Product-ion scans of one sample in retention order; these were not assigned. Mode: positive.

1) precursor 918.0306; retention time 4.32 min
(80.055,7%)
(87.043,16%)
(89.058,67%)
(102.067,8%)
(115.073,6%)
(117.088,7%)
(124.079,16%)
(131.070,12%)
(133.084,100%)
(134.087,5%)
(144.075,7%)
(146.095,14%)
(155.097,11%)
(159.098,5%)
(161.116,5%)
(166.089,8%)
(168.104,7%)
(175.092,5%)
(177.112,45%)
(178.113,6%)
(190.117,6%)
(199.123,19%)
(212.133,6%)
(219.119,6%)
(221.136,16%)
(243.148,8%)
(265.162,15%)
(299.138,19%)
(309.188,9%)
(327.200,5%)
(353.210,7%)
(397.238,7%)
(475.163,8%)
(915.550,5%)
(916.510,4%)
(918.033,17%)

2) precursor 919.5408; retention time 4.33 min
(80.052,8%)
(87.043,18%)
(89.058,61%)
(102.065,8%)
(113.056,8%)
(117.087,13%)
(124.078,21%)
(131.069,9%)
(133.084,100%)
(144.073,10%)
(146.093,12%)
(155.096,14%)
(161.111,9%)
(166.088,6%)
(168.108,6%)
(175.091,7%)
(177.109,64%)
(188.100,6%)
(189.041,7%)
(199.124,7%)
(212.134,8%)
(221.134,35%)
(232.124,5%)
(243.148,13%)
(265.162,19%)
(283.173,6%)
(287.173,13%)
(299.135,53%)
(300.139,8%)
(309.185,6%)
(441.262,6%)
(475.162,12%)
(917.036,7%)
(917.536,7%)
(917.773,18%)
(918.020,20%)

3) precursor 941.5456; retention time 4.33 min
(87.042,16%)
(89.058,84%)
(102.065,7%)
(117.088,13%)
(124.079,14%)
(133.084,100%)
(144.075,7%)
(146.089,14%)
(157.083,6%)
(161.113,10%)
(166.090,8%)
(175.091,8%)
(177.109,61%)
(188.099,7%)
(199.125,9%)
(201.108,7%)
(212.132,7%)
(221.135,36%)
(234.147,6%)
(243.146,22%)
(265.158,26%)
(266.178,7%)
(309.187,8%)
(353.210,9%)
(475.175,7%)
(921.510,7%)
(937.802,6%)
(938.507,7%)
(938.566,7%)
(938.790,14%)
(939.048,15%)
(939.239,7%)
(939.298,13%)
(939.545,12%)
(939.795,27%)
(940.030,34%)

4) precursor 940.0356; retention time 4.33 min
(80.054,18%)
(87.041,16%)
(89.058,95%)
(102.066,10%)
(113.057,13%)
(117.089,13%)
(124.077,32%)
(131.069,17%)
(133.083,100%)
(134.089,8%)
(144.077,8%)
(146.093,11%)
(155.097,18%)
(157.082,7%)
(161.116,7%)
(166.085,11%)
(168.105,8%)
(175.091,11%)
(177.110,55%)
(188.100,7%)
(190.113,8%)
(199.123,22%)
(221.135,46%)
(232.129,7%)
(234.139,7%)
(243.150,14%)
(265.156,17%)
(283.170,12%)
(287.173,14%)
(309.192,9%)
(353.214,12%)
(397.243,8%)
(485.290,6%)
(935.516,7%)
(937.327,8%)
(937.572,9%)

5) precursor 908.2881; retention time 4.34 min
(80.052,7%)
(87.044,35%)
(89.058,80%)
(90.060,7%)
(102.066,27%)
(113.056,7%)
(117.089,12%)
(124.077,21%)
(131.069,11%)
(133.083,100%)
(134.087,18%)
(146.094,11%)
(155.093,16%)
(157.086,8%)
(164.100,9%)
(168.105,20%)
(175.097,7%)
(177.110,70%)
(190.117,10%)
(199.124,15%)
(207.050,10%)
(210.114,7%)
(212.125,14%)
(221.135,22%)
(232.128,10%)
(243.145,10%)
(265.158,19%)
(266.168,8%)
(309.156,8%)
(309.188,9%)
(397.239,7%)
(441.265,14%)
(485.290,7%)
(906.055,10%)
(906.713,10%)
(906.787,8%)

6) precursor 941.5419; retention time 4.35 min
(80.051,20%)
(87.042,25%)
(89.057,89%)
(102.065,15%)
(113.057,10%)
(117.088,17%)
(124.078,25%)
(131.064,9%)
(133.083,100%)
(134.084,8%)
(144.072,11%)
(146.089,36%)
(161.113,10%)
(168.104,13%)
(177.108,81%)
(188.101,8%)
(190.117,13%)
(199.120,13%)
(219.116,13%)
(221.133,53%)
(243.147,31%)
(265.160,14%)
(287.168,9%)
(309.183,15%)
(327.188,8%)
(353.214,8%)
(529.307,8%)
(615.359,10%)
(938.524,9%)
(938.796,9%)
(939.027,9%)
(939.305,9%)
(939.517,11%)
(939.784,15%)
(940.032,32%)
(941.528,26%)

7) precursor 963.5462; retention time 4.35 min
(87.041,22%)
(89.058,63%)
(90.063,5%)
(102.066,16%)
(113.056,7%)
(117.090,9%)
(124.077,18%)
(133.083,100%)
(144.075,10%)
(146.089,21%)
(157.083,6%)
(168.104,10%)
(175.093,13%)
(177.108,62%)
(188.099,5%)
(190.117,8%)
(199.120,14%)
(210.111,7%)
(221.132,25%)
(243.147,9%)
(251.075,5%)
(265.157,22%)
(277.085,5%)
(283.168,7%)
(309.182,7%)
(353.207,8%)
(372.197,5%)
(641.223,6%)
(947.517,5%)
(960.547,12%)
(960.803,11%)
(961.059,11%)
(961.295,14%)
(961.572,12%)
(961.797,11%)
(962.042,30%)

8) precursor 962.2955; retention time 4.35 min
(87.042,25%)
(89.057,86%)
(91.072,9%)
(102.065,9%)
(117.088,35%)
(124.078,28%)
(131.067,11%)
(133.083,100%)
(134.085,10%)
(144.075,9%)
(146.089,25%)
(155.094,9%)
(157.081,7%)
(161.116,8%)
(168.100,8%)
(175.092,8%)
(177.108,59%)
(188.098,11%)
(190.119,8%)
(199.121,9%)
(219.119,8%)
(221.133,29%)
(242.140,11%)
(243.150,23%)
(265.154,12%)
(276.150,8%)
(287.172,9%)
(309.190,8%)
(353.210,14%)
(397.229,9%)
(617.365,11%)
(811.497,10%)
(960.254,8%)
(960.311,8%)
(960.537,11%)
(962.304,19%)

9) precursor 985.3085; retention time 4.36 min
(87.040,8%)
(89.057,83%)
(102.067,10%)
(117.088,14%)
(123.944,7%)
(124.079,13%)
(133.083,100%)
(135.099,7%)
(144.071,12%)
(146.090,22%)
(166.085,25%)
(175.094,9%)
(177.107,37%)
(188.101,12%)
(190.114,7%)
(203.123,11%)
(221.131,30%)
(243.150,7%)
(265.147,10%)
(267.172,7%)
(309.180,11%)
(327.193,9%)
(487.299,8%)
(530.310,7%)
(925.542,7%)
(978.271,11%)
(979.827,9%)
(981.331,8%)
(982.315,10%)
(982.511,8%)
(982.559,14%)
(982.828,15%)
(983.074,18%)
(983.350,11%)
(983.547,13%)
(983.789,19%)

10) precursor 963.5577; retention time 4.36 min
(80.052,9%)
(87.041,30%)
(89.057,100%)
(102.065,26%)
(117.089,12%)
(124.079,17%)
(131.066,9%)
(133.082,62%)
(155.096,9%)
(166.080,8%)
(168.107,9%)
(177.108,47%)
(178.110,8%)
(199.124,11%)
(201.108,9%)
(221.133,39%)
(234.136,8%)
(243.147,21%)
(263.147,7%)
(265.159,11%)
(283.175,12%)
(309.186,13%)
(327.212,8%)
(353.208,9%)
(355.087,8%)
(397.228,16%)
(527.012,7%)
(617.364,9%)
(641.195,10%)
(683.373,8%)
(935.018,11%)
(960.537,13%)
(961.062,9%)
(961.303,9%)
(961.543,8%)
(962.047,14%)

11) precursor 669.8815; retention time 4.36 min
(80.053,19%)
(87.041,19%)
(89.057,88%)
(90.060,4%)
(102.065,26%)
(117.088,10%)
(124.077,34%)
(131.066,9%)
(133.082,100%)
(134.085,8%)
(144.073,16%)
(146.090,32%)
(155.095,17%)
(166.086,19%)
(168.103,17%)
(175.091,9%)
(177.108,75%)
(178.111,6%)
(188.099,19%)
(190.116,13%)
(199.120,19%)
(210.111,15%)
(212.129,4%)
(219.115,5%)
(221.132,33%)
(232.124,10%)
(235.788,5%)
(243.146,14%)
(254.136,11%)
(265.159,14%)
(276.149,4%)
(283.165,4%)
(298.162,4%)
(309.179,7%)
(481.251,4%)
(613.327,4%)

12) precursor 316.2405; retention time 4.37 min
(85.027,39%)
(85.048,5%)
(86.031,5%)
(86.095,3%)
(99.078,4%)
(144.102,7%)
(145.086,3%)
(149.056,36%)
(150.036,3%)
(150.059,6%)
(155.060,3%)
(173.047,4%)
(177.113,7%)
(195.946,3%)
(213.965,4%)
(223.060,3%)
(225.941,7%)
(232.918,4%)
(245.047,4%)
(257.169,16%)
(299.130,4%)
(303.982,5%)
(312.864,5%)
(316.241,100%)

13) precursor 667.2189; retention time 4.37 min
(80.053,14%)
(87.042,21%)
(89.058,77%)
(90.061,4%)
(102.065,26%)
(113.057,4%)
(117.088,12%)
(124.078,40%)
(131.067,6%)
(133.083,100%)
(134.086,7%)
(144.074,9%)
(146.091,32%)
(155.096,24%)
(166.087,13%)
(168.104,21%)
(175.092,7%)
(177.108,74%)
(178.111,6%)
(188.100,11%)
(190.116,12%)
(193.108,3%)
(199.122,22%)
(210.112,10%)
(212.129,6%)
(219.116,4%)
(221.134,36%)
(232.126,10%)
(243.146,14%)
(254.137,6%)
(265.159,13%)
(276.150,4%)
(283.169,4%)
(287.169,3%)
(309.184,6%)
(664.531,3%)

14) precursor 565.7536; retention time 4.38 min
(80.052,27%)
(87.042,16%)
(89.057,90%)
(90.061,4%)
(102.065,50%)
(107.067,4%)
(111.072,4%)
(117.089,6%)
(124.078,52%)
(131.068,5%)
(133.083,100%)
(134.086,6%)
(144.073,8%)
(146.091,39%)
(155.097,28%)
(164.101,4%)
(166.086,8%)
(168.104,17%)
(175.092,4%)
(177.109,65%)
(178.113,5%)
(188.099,6%)
(190.117,4%)
(199.122,17%)
(210.113,6%)
(212.131,3%)
(219.114,3%)
(221.134,25%)
(232.126,4%)
(239.144,3%)
(243.149,8%)
(254.137,3%)
(265.160,6%)
(283.168,3%)
(309.185,3%)
(371.218,2%)

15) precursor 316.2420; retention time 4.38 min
(85.027,39%)
(86.029,2%)
(105.030,2%)
(129.051,2%)
(149.057,37%)
(149.136,3%)
(150.059,4%)
(160.923,3%)
(172.938,2%)
(187.100,3%)
(198.947,3%)
(220.913,2%)
(231.972,5%)
(232.956,2%)
(244.998,2%)
(251.010,1%)
(252.083,2%)
(256.244,1%)
(257.116,2%)
(257.166,5%)
(258.168,3%)
(269.120,2%)
(272.993,3%)
(273.950,3%)
(280.140,2%)
(293.129,2%)
(296.048,2%)
(297.210,3%)
(299.089,3%)
(300.121,2%)
(304.999,2%)
(305.163,3%)
(314.244,3%)
(316.241,100%)

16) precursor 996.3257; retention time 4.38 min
(87.040,13%)
(89.058,100%)
(102.064,20%)
(124.080,34%)
(131.067,8%)
(133.083,69%)
(144.075,8%)
(161.115,12%)
(166.086,9%)
(177.109,67%)
(190.124,14%)
(243.152,21%)
(263.142,9%)
(265.158,22%)
(269.112,10%)
(277.090,10%)
(317.671,8%)
(331.199,16%)
(419.251,9%)
(481.249,10%)
(533.960,9%)
(547.314,9%)
(582.324,8%)
(649.389,8%)
(692.399,10%)
(804.992,8%)
(821.357,9%)
(859.980,9%)
(881.440,14%)
(900.106,9%)
(993.263,9%)
(993.593,11%)
(993.863,9%)
(994.071,21%)
(994.369,14%)
(994.797,10%)

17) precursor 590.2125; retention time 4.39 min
(80.053,21%)
(87.042,17%)
(89.058,88%)
(90.061,3%)
(102.066,30%)
(111.071,3%)
(117.089,8%)
(124.079,51%)
(131.068,5%)
(133.084,100%)
(134.087,6%)
(144.075,10%)
(146.092,39%)
(155.097,27%)
(164.101,3%)
(166.088,12%)
(168.105,21%)
(175.094,6%)
(177.109,74%)
(178.114,5%)
(188.101,12%)
(190.118,10%)
(193.109,4%)
(199.123,20%)
(210.113,9%)
(212.132,3%)
(219.117,3%)
(221.135,27%)
(232.127,6%)
(235.790,3%)
(243.147,8%)
(254.140,7%)
(265.160,7%)
(276.153,3%)
(283.171,4%)
(309.184,4%)

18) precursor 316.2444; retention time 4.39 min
(85.027,38%)
(86.027,2%)
(105.032,5%)
(117.999,3%)
(144.102,8%)
(149.056,29%)
(155.141,4%)
(156.921,2%)
(176.089,4%)
(189.978,3%)
(210.009,2%)
(228.123,2%)
(234.986,2%)
(244.070,2%)
(257.175,7%)
(258.165,4%)
(271.138,2%)
(281.187,3%)
(290.922,2%)
(293.961,3%)
(314.195,2%)
(316.243,100%)

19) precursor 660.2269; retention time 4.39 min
(80.054,23%)
(87.042,23%)
(89.058,96%)
(90.060,3%)
(102.066,36%)
(117.088,11%)
(124.078,48%)
(131.068,5%)
(133.084,100%)
(134.087,7%)
(144.075,13%)
(146.091,37%)
(155.097,27%)
(165.087,4%)
(166.088,13%)
(168.104,22%)
(175.094,7%)
(177.110,76%)
(188.101,10%)
(190.118,11%)
(193.109,4%)
(199.122,24%)
(210.114,7%)
(212.131,6%)
(219.115,4%)
(221.135,35%)
(222.138,4%)
(232.129,6%)
(243.149,15%)
(254.140,6%)
(265.160,10%)
(283.171,6%)
(287.173,4%)
(309.181,4%)
(371.225,3%)
(657.039,4%)

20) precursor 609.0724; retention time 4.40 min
(80.053,13%)
(87.043,18%)
(89.058,88%)
(90.061,3%)
(102.066,32%)
(107.070,3%)
(117.089,10%)
(124.078,41%)
(131.067,6%)
(133.083,100%)
(134.086,4%)
(144.075,15%)
(146.092,33%)
(155.097,22%)
(166.088,20%)
(168.104,19%)
(175.092,7%)
(177.110,70%)
(178.114,6%)
(188.101,18%)
(190.117,10%)
(193.109,4%)
(199.124,19%)
(210.113,13%)
(212.130,3%)
(219.113,4%)
(221.135,31%)
(232.127,10%)
(235.789,4%)
(243.148,9%)
(251.075,4%)
(254.139,7%)
(265.161,9%)
(276.151,4%)
(283.171,4%)
(393.204,3%)

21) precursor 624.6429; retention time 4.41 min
(80.054,3%)
(87.043,2%)
(89.059,10%)
(102.067,3%)
(117.090,2%)
(124.079,5%)
(133.085,15%)
(144.076,3%)
(146.092,5%)
(155.099,2%)
(166.090,2%)
(168.106,3%)
(175.094,1%)
(177.111,9%)
(188.102,3%)
(190.117,2%)
(210.115,2%)
(221.136,4%)
(232.127,1%)
(245.936,3%)
(247.930,2%)
(254.141,1%)
(269.934,1%)
(287.946,2%)
(289.942,2%)
(331.951,2%)
(351.957,2%)
(393.968,2%)
(413.973,2%)
(455.985,2%)
(475.990,2%)
(477.984,3%)
(540.001,6%)
(558.011,2%)
(622.024,100%)
(623.027,18%)

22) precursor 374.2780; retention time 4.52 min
(119.086,3%)
(121.099,2%)
(129.071,3%)
(133.101,4%)
(145.101,5%)
(146.105,2%)
(147.120,4%)
(157.103,3%)
(159.116,6%)
(161.131,2%)
(169.101,3%)
(171.117,3%)
(185.133,4%)
(199.150,5%)
(201.164,2%)
(213.165,6%)
(214.168,3%)
(215.183,2%)
(221.152,3%)
(225.162,3%)
(227.182,4%)
(239.179,11%)
(240.185,3%)
(241.194,3%)
(245.153,7%)
(246.156,2%)
(247.171,4%)
(254.203,5%)
(273.184,5%)
(319.245,3%)
(337.254,7%)
(355.198,2%)
(355.262,100%)
(356.265,32%)
(357.272,5%)
(374.278,9%)

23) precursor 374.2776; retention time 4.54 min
(121.100,2%)
(131.086,3%)
(133.101,4%)
(143.085,3%)
(145.102,5%)
(147.118,3%)
(157.101,2%)
(159.116,4%)
(161.132,2%)
(171.117,3%)
(173.131,3%)
(185.133,3%)
(197.132,3%)
(199.148,5%)
(209.133,2%)
(213.164,6%)
(225.163,2%)
(227.144,2%)
(227.178,3%)
(239.182,7%)
(240.183,2%)
(241.196,2%)
(245.153,8%)
(246.159,2%)
(247.169,3%)
(254.203,6%)
(255.209,4%)
(259.168,2%)
(261.183,2%)
(273.185,4%)
(337.251,3%)
(355.200,3%)
(355.262,100%)
(356.266,30%)
(357.270,4%)
(374.277,11%)

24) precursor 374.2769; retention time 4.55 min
(95.083,2%)
(119.085,3%)
(121.101,3%)
(135.116,2%)
(143.084,2%)
(144.091,2%)
(145.101,5%)
(147.115,2%)
(157.101,2%)
(159.117,8%)
(161.093,2%)
(161.128,2%)
(185.132,5%)
(199.149,5%)
(211.144,2%)
(213.167,5%)
(214.163,2%)
(227.146,3%)
(227.180,5%)
(228.185,3%)
(239.181,12%)
(240.182,3%)
(241.196,3%)
(245.155,8%)
(247.174,2%)
(254.204,8%)
(255.211,4%)
(259.170,2%)
(261.185,2%)
(273.183,9%)
(319.244,3%)
(337.254,7%)
(355.262,100%)
(356.266,28%)
(357.271,3%)
(374.278,14%)

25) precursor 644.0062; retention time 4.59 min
(77.039,13%)
(80.054,21%)
(82.940,10%)
(89.058,37%)
(102.067,39%)
(124.059,10%)
(124.083,25%)
(133.087,99%)
(135.100,16%)
(144.078,17%)
(146.093,46%)
(155.099,22%)
(168.104,17%)
(177.112,44%)
(221.138,17%)
(235.792,13%)
(243.151,14%)
(265.155,12%)
(275.141,13%)
(277.113,11%)
(304.128,12%)
(327.843,11%)
(333.399,10%)
(343.840,10%)
(397.223,10%)
(435.245,10%)
(470.993,11%)
(471.261,17%)
(482.199,11%)
(525.300,12%)
(552.309,12%)
(576.015,10%)
(602.022,15%)
(614.160,11%)
(642.060,11%)
(644.012,100%)

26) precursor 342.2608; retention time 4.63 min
(81.070,16%)
(83.054,18%)
(85.027,62%)
(97.058,11%)
(105.031,14%)
(112.969,11%)
(119.050,11%)
(144.101,10%)
(157.028,12%)
(163.076,22%)
(181.165,9%)
(192.028,9%)
(210.055,18%)
(214.965,13%)
(215.124,9%)
(238.153,8%)
(240.190,10%)
(240.233,100%)
(241.236,21%)
(266.104,17%)
(266.970,11%)
(269.190,10%)
(283.191,12%)
(286.956,10%)
(287.172,11%)
(294.087,14%)
(313.166,8%)
(321.686,12%)
(326.266,12%)
(340.191,15%)

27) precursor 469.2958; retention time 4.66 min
(81.069,3%)
(119.084,5%)
(133.101,5%)
(147.114,7%)
(159.115,4%)
(162.135,4%)
(175.150,7%)
(176.151,3%)
(189.162,6%)
(201.149,3%)
(201.169,4%)
(212.133,3%)
(215.146,4%)
(215.178,6%)
(238.143,3%)
(243.174,5%)
(321.265,8%)
(339.265,14%)
(340.279,4%)
(396.296,4%)
(413.241,3%)
(414.300,100%)
(415.305,57%)
(426.265,5%)
(432.310,23%)
(433.316,11%)
(433.773,4%)
(442.285,5%)
(444.277,7%)
(450.325,4%)
(451.285,14%)
(451.788,4%)
(452.253,10%)
(452.292,4%)
(454.294,8%)
(460.295,4%)

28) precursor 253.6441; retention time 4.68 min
(79.050,64%)
(109.100,55%)
(135.119,61%)
(136.038,73%)
(137.094,64%)
(141.059,77%)
(147.121,57%)
(173.132,48%)
(175.089,50%)
(183.913,55%)
(190.004,61%)
(190.066,52%)
(195.066,100%)
(197.136,43%)
(207.040,77%)
(209.153,48%)
(217.131,57%)
(217.197,73%)
(223.092,61%)
(225.230,43%)
(226.137,64%)
(232.146,91%)
(244.782,80%)
(251.951,68%)

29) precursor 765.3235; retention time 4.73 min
(80.044,12%)
(124.086,19%)
(134.087,11%)
(152.021,12%)
(177.112,19%)
(180.100,16%)
(181.106,13%)
(221.140,11%)
(265.933,12%)
(289.107,12%)
(298.085,12%)
(299.140,67%)
(300.138,16%)
(300.245,12%)
(301.161,23%)
(303.166,21%)
(321.688,11%)
(364.652,12%)
(427.200,14%)
(464.216,21%)
(465.235,16%)
(468.150,11%)
(475.171,100%)
(476.176,25%)
(477.206,18%)
(479.203,19%)
(506.298,13%)
(585.298,14%)
(613.843,13%)
(638.336,11%)
(640.255,34%)
(643.216,12%)
(761.308,13%)
(763.294,13%)
(763.323,14%)
(765.334,44%)

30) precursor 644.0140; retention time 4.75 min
(102.069,9%)
(121.106,8%)
(124.080,9%)
(133.085,24%)
(146.093,16%)
(155.089,9%)
(177.043,7%)
(177.112,14%)
(190.040,7%)
(192.957,11%)
(198.133,12%)
(201.111,9%)
(210.119,8%)
(237.976,7%)
(254.140,8%)
(260.890,8%)
(265.163,8%)
(340.227,8%)
(353.182,9%)
(447.101,8%)
(450.991,9%)
(472.352,9%)
(479.241,10%)
(494.274,11%)
(525.555,8%)
(550.804,8%)
(585.605,9%)
(589.525,8%)
(602.024,15%)
(602.206,8%)
(621.020,8%)
(622.033,13%)
(632.075,9%)
(632.922,8%)
(641.009,9%)
(644.013,100%)

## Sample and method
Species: Homo sapiens
Mass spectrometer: impact
Clinical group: healthy
Extract: ethanol-water (9:1)
Time: day 2
Material: feces
Method: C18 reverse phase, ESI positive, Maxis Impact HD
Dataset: Malawi Legume Study
Keywords: Stool, metabolomics
